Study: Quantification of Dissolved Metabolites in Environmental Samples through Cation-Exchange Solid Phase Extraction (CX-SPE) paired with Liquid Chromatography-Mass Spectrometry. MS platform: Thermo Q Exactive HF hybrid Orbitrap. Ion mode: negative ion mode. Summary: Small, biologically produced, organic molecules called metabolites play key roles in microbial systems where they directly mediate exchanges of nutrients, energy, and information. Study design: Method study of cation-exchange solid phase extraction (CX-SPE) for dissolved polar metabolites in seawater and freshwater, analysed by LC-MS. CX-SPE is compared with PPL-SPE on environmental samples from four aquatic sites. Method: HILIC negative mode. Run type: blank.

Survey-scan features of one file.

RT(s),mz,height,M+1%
501,121.059,3.7e4,-
501,134.046,3.6e4,-
501,115.014,3.5e4,-
501,218.105,3.4e4,-
501,124.059,3.4e4,-
502,61.027,7.3e4,-
502,105.018,5.0e4,-
503,84.044,3.5e4,-
504,228.932,4.2e4,-
505,79.956,2.2e5,-
505,149.083,3.6e4,-
506,180.077,3.6e4,-
506,98.966,3.6e4,-
506,61.018,1.1e5,-
507,211.912,7.2e4,-
507,94.931,5.8e4,-
507,95.028,3.9e4,-
508,170.082,3.5e4,-
510,167.053,1.4e5,-
510,178.054,4.6e4,-
510,143.070,4.0e4,-
511,155.946,1.4e5,-
511,174.961,6.4e4,-
511,393.010,3.8e4,-
511,61.008,3.7e4,-
512,214.080,2.2e5,-
512,146.965,1.0e5,-
512,94.997,3.5e4,-
514,114.935,2.2e5,-
514,118.050,5.7e4,-
514,227.036,5.4e4,-
514,192.103,3.6e4,-
515,220.098,5.9e4,-
515,61.003,4.9e4,-
515,139.975,4.3e4,-
515,170.101,4.0e4,-
516,116.034,4.5e4,-
517,79.029,6.3e4,-
518,61.001,1.8e5,-
518,84.044,3.8e4,-
518,233.155,3.5e4,-
519,187.097,1.5e5,-
520,101.060,1.3e5,-
520,76.987,5.3e4,-
520,156.066,4.4e4,-
520,171.102,3.5e4,-
521,255.100,2.4e5,-
521,72.992,2.4e5,-
521,116.024,2.4e5,-
521,158.046,2.4e5,-
521,178.062,2.4e5,-
521,125.035,2.3e5,-
521,137.035,2.3e5,-
521,161.083,2.2e5,-
521,93.008,2.2e5,-
521,104.024,2.2e5,-
521,210.078,2.2e5,-
521,239.105,2.2e5,-
521,152.046,2.1e5,-
521,158.072,2.1e5,-
521,113.035,2.1e5,-
521,191.093,2.1e5,-
521,162.078,2.0e5,-
521,146.035,2.0e5,-
521,84.019,1.9e5,-
521,199.073,1.9e5,-
521,164.046,1.9e5,-
521,224.094,1.9e5,-
521,67.029,1.9e5,-
521,156.056,1.8e5,-
521,135.055,1.8e5,-
521,139.050,1.8e5,-
521,203.093,1.8e5,-
521,241.085,1.8e5,-
521,151.062,1.8e5,-
521,223.074,1.7e5,-
521,193.073,1.6e5,-
521,178.073,1.6e5,-
521,137.046,1.6e5,-
521,165.077,1.6e5,-
521,191.057,1.6e5,-
521,204.089,1.6e5,-
521,205.073,1.5e5,-
521,164.082,1.5e5,-
521,237.090,1.5e5,-
521,117.020,1.5e5,-
521,242.105,1.5e5,-
521,211.074,1.5e5,-
521,123.019,1.5e5,-
521,169.052,1.5e5,-
521,127.050,1.4e5,-
521,149.083,1.4e5,-
521,200.057,1.4e5,-
521,143.035,1.4e5,-
521,201.089,1.4e5,-
521,182.047,1.4e5,-
521,243.100,1.4e5,-
521,230.105,1.4e5,-
521,155.036,1.4e5,-
521,154.061,1.4e5,-
521,94.004,1.3e5,-
521,140.046,1.3e5,-
521,100.003,1.3e5,-
521,151.051,1.3e5,-
521,188.057,1.3e5,-
521,150.030,1.3e5,-
521,176.082,1.3e5,-
521,240.089,1.2e5,-
521,217.073,1.2e5,-
521,176.057,1.2e5,-
521,89.013,1.2e5,-
521,199.062,1.2e5,-
521,158.035,1.2e5,-
521,188.094,1.2e5,-
521,142.040,1.2e5,-
521,117.045,1.1e5,-
521,110.071,1.1e5,-
521,126.066,1.1e5,-
521,88.987,1.1e5,-
521,99.055,1.1e5,-
521,138.030,1.1e5,-
521,226.109,1.1e5,-
521,135.030,1.0e5,-
521,229.084,1.0e5,-
521,215.093,1.0e5,-
521,180.077,1.0e5,-
521,139.061,9.7e4,-
521,168.077,9.5e4,-
521,141.066,9.4e4,-
521,203.057,9.3e4,-
521,115.029,8.7e4,-
521,187.073,8.6e4,-
521,185.046,8.4e4,-
521,112.039,8.3e4,-
521,95.060,8.3e4,-
521,126.030,8.2e4,-
521,215.068,8.0e4,-
521,93.045,7.7e4,-
521,153.030,7.6e4,-
521,222.078,7.1e4,-
521,229.072,6.8e4,-
521,123.067,6.8e4,-
521,112.051,6.3e4,-
521,155.045,6.3e4,-
521,199.098,6.0e4,-
521,141.029,5.9e4,-
521,115.050,5.4e4,-
521,115.014,4.3e4,-
521,207.050,4.2e4,-
524,127.075,1.4e5,-
525,61.017,1.5e5,-
525,153.039,3.9e4,-
525,76.958,3.6e4,-
525,113.060,3.6e4,-
525,94.963,3.3e4,-
526,132.867,2.4e5,-
526,119.024,2.1e5,-
526,134.864,1.8e5,-
526,216.089,1.5e5,-
526,346.872,1.1e5,-
526,98.966,8.5e4,-
526,74.961,8.1e4,-
526,125.899,7.4e4,-
526,136.862,7.3e4,-
527,61.116,1.7e5,-
527,224.013,1.6e5,-
527,92.927,1.2e5,-
527,366.887,5.1e4,-
527,211.931,4.7e4,-
527,420.170,4.0e4,-
528,96.969,2.0e5,-
528,169.833,2.0e5,-
528,167.836,1.7e5,-
528,257.939,1.6e5,-
528,94.924,1.1e5,-
528,171.831,1.1e5,-
528,287.912,1.1e5,-
528,364.890,1.0e5,-
528,268.902,8.4e4,-
528,134.894,7.2e4,-
528,226.010,6.5e4,-
528,94.996,5.6e4,-
528,212.928,4.8e4,-
528,289.909,4.2e4,-
529,209.934,1.7e5,-
529,95.984,4.1e4,-
531,179.057,2.0e5,-
531,160.062,1.3e5,-
531,84.019,1.2e5,-
531,150.030,9.1e4,-
532,102.055,1.4e5,-
532,100.960,3.4e4,-
533,167.053,1.6e5,-
533,61.027,6.3e4,-
534,328.926,8.6e4,-
536,166.022,4.8e4,-
536,223.073,4.7e4,-
536,187.062,2.4e5,-
536,138.066,2.4e5,-
536,202.073,2.3e5,-
